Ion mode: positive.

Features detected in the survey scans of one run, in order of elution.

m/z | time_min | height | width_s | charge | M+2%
191.039 | 3.15 | 4.5e1 | 4 | - | -
111.019 | 3.17 | 5.3e1 | 6 | - | -
100.013 | 3.18 | 7.1e1 | 14 | - | -
133.977 | 3.18 | 5.1e1 | 8 | - | -
186.972 | 3.19 | 1.3e2 | 3 | - | -
101.967 | 3.20 | 8.7e1 | 13 | - | -
147.938 | 3.20 | 6.9e1 | 42 | - | -
177.057 | 3.20 | 5.2e1 | 7 | - | -
547.233 | 3.20 | 4.4e1 | 2 | - | -
163.077 | 3.21 | 1.9e2 | 3 | 1 | -
131.051 | 3.21 | 1.6e2 | 3 | 1 | -
381.094 | 3.21 | 1.2e2 | 3 | - | -
365.122 | 3.21 | 8.8e1 | 3 | - | -
281.049 | 3.21 | 4.8e1 | 6 | - | -
180.078 | 3.21 | 4.5e1 | 4 | - | -
280.023 | 3.21 | 9.6e1 | 3 | - | -
333.144 | 3.21 | 7.5e1 | 3 | - | -
182.966 | 3.22 | 5.3e1 | 13 | - | -
138.981 | 3.23 | 9.8e1 | 14 | - | -
125.967 | 3.23 | 5.1e1 | 13 | - | -
142.992 | 3.24 | 5.5e1 | 12 | - | -
117.962 | 3.25 | 1.6e2 | 66 | - | -
154.968 | 3.25 | 8.0e1 | 8 | - | -
184.987 | 3.26 | 1.6e2 | 14 | - | -
114.960 | 3.26 | 4.8e1 | 3 | - | -
101.010 | 3.26 | 4.7e1 | 29 | - | -
140.954 | 3.26 | 7.7e1 | 8 | - | -
218.124 | 3.28 | 1.3e2 | 6 | - | -
379.990 | 3.28 | 1.3e2 | 6 | - | -
1594.207 | 3.28 | 1.2e2 | 2 | 1 | 64
549.041 | 3.28 | 9.3e1 | 6 | - | -
377.991 | 3.28 | 8.5e1 | 6 | - | -
960.200 | 3.28 | 8.0e1 | 3 | 1 | -
749.174 | 3.28 | 6.3e1 | 3 | - | -
1171.050 | 3.28 | 6.1e1 | 2 | - | -
236.100 | 3.28 | 5.6e1 | 5 | - | -
375.987 | 3.28 | 4.9e1 | 4 | - | -
556.031 | 3.28 | 4.0e1 | 3 | - | -
607.074 | 3.28 | 3.9e1 | 3 | - | -
721.192 | 3.29 | 1.8e2 | 4 | 1 | 64
